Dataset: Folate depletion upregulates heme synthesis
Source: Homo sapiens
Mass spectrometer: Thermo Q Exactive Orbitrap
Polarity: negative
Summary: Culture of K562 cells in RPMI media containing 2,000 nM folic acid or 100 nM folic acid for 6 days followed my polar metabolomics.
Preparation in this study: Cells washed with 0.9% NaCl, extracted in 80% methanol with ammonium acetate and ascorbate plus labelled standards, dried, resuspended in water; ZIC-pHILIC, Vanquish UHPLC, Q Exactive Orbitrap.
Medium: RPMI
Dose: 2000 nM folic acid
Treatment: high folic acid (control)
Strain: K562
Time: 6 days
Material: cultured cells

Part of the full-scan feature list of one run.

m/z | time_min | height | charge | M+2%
313.119 | 1.89 | 8.1e4 | - | -
354.083 | 1.91 | 7.4e5 | 1 | -
282.025 | 1.91 | 5.3e5 | 1 | -
409.236 | 1.91 | 3.6e5 | 1 | -
426.067 | 1.91 | 1.8e5 | - | -
333.046 | 1.91 | 1.3e5 | - | -
368.099 | 1.91 | 1.3e5 | - | -
462.299 | 1.91 | 8.2e4 | - | -
242.030 | 1.93 | 6.1e5 | - | -
324.072 | 1.93 | 4.6e5 | 1 | -
337.067 | 1.93 | 3.3e5 | 1 | -
436.283 | 1.93 | 3.1e5 | 1 | -
185.154 | 1.93 | 2.2e5 | - | -
282.062 | 1.93 | 2.2e5 | - | -
428.083 | 1.93 | 2.1e5 | - | -
318.083 | 1.93 | 1.9e5 | - | -
363.057 | 1.93 | 1.4e5 | - | -
211.061 | 1.93 | 1.4e5 | - | -
355.068 | 1.93 | 1.1e5 | - | -
361.041 | 1.93 | 1.1e5 | - | -
380.062 | 1.93 | 1.0e5 | - | -
486.089 | 1.93 | 9.8e4 | - | -
308.077 | 1.93 | 9.6e4 | - | -
498.289 | 1.95 | 6.9e5 | 1 | -
317.087 | 1.95 | 3.2e5 | - | -
290.088 | 1.95 | 1.6e5 | - | -
542.346 | 1.95 | 1.5e5 | 1 | -
554.311 | 1.95 | 1.4e5 | - | -
353.051 | 1.95 | 1.2e5 | - | -
330.083 | 1.96 | 6.2e5 | 1 | -
165.041 | 1.96 | 5.0e5 | - | -
214.012 | 1.96 | 4.4e5 | - | -
201.040 | 1.96 | 4.0e5 | - | -
264.051 | 1.96 | 2.3e5 | - | -
326.088 | 1.96 | 2.1e5 | - | -
388.089 | 1.96 | 2.0e5 | - | -
153.019 | 1.96 | 2.0e5 | - | -
268.986 | 1.96 | 1.5e5 | - | -
96.977 | 1.96 | 1.3e5 | - | -
456.078 | 1.96 | 1.3e5 | - | -
758.575 | 1.96 | 1.1e5 | - | -
307.057 | 1.96 | 1.1e5 | - | -
568.363 | 1.96 | 1.1e5 | - | -
239.031 | 1.96 | 8.8e4 | - | -
285.061 | 1.98 | 2.9e5 | - | -
375.057 | 1.98 | 2.4e5 | - | -
452.278 | 1.98 | 2.1e5 | - | -
384.057 | 1.98 | 1.8e5 | - | -
444.078 | 1.98 | 1.4e5 | - | -
253.035 | 1.98 | 1.4e5 | - | -
297.061 | 2.00 | 8.2e5 | 1 | -
170.046 | 2.00 | 7.4e5 | - | -
303.072 | 2.00 | 7.3e5 | 1 | 11
370.078 | 2.00 | 6.8e5 | 1 | -
266.988 | 2.00 | 3.4e5 | - | -
192.049 | 2.00 | 3.1e5 | - | -
155.022 | 2.00 | 2.9e5 | - | -
333.091 | 2.00 | 2.9e5 | - | -
341.051 | 2.00 | 2.8e5 | - | -
373.078 | 2.00 | 2.6e5 | - | -
323.052 | 2.00 | 2.2e5 | - | -
338.088 | 2.00 | 2.0e5 | - | -
411.104 | 2.00 | 1.9e5 | - | -
504.099 | 2.00 | 1.8e5 | - | -
381.094 | 2.00 | 1.8e5 | - | -
303.062 | 2.00 | 1.7e5 | - | -
294.061 | 2.00 | 1.6e5 | - | -
325.056 | 2.00 | 1.5e5 | - | -
125.035 | 2.00 | 1.3e5 | - | -
434.094 | 2.00 | 1.2e5 | - | -
102.019 | 2.00 | 1.2e5 | - | -
267.014 | 2.00 | 1.2e5 | - | -
335.062 | 2.00 | 1.2e5 | - | -
273.041 | 2.00 | 1.1e5 | - | -
311.186 | 2.00 | 1.1e5 | - | -
396.057 | 2.00 | 1.0e5 | - | -
267.051 | 2.00 | 1.0e5 | - | -
341.071 | 2.00 | 9.3e4 | - | -
239.019 | 2.00 | 9.3e4 | - | -
427.100 | 2.00 | 9.0e4 | - | -
510.088 | 2.00 | 8.8e4 | - | -
528.293 | 2.00 | 8.6e4 | - | -
348.094 | 2.00 | 8.3e4 | - | -
287.077 | 2.02 | 6.2e5 | - | -
278.030 | 2.02 | 1.7e5 | - | -
415.099 | 2.02 | 1.3e5 | - | -
355.031 | 2.02 | 8.7e4 | - | -
448.307 | 2.04 | 7.9e5 | 1 | 7
361.078 | 2.04 | 6.4e5 | 1 | -
328.067 | 2.04 | 5.7e5 | 1 | -
225.004 | 2.04 | 4.7e5 | - | -
325.068 | 2.04 | 4.3e5 | 1 | -
255.051 | 2.04 | 4.1e5 | - | -
389.073 | 2.04 | 3.4e5 | - | -
281.041 | 2.04 | 3.2e5 | - | -
312.072 | 2.04 | 3.2e5 | - | -
251.031 | 2.04 | 1.9e5 | - | -
286.093 | 2.04 | 1.8e5 | - | -
357.094 | 2.04 | 1.5e5 | - | -
181.014 | 2.04 | 1.4e5 | - | -
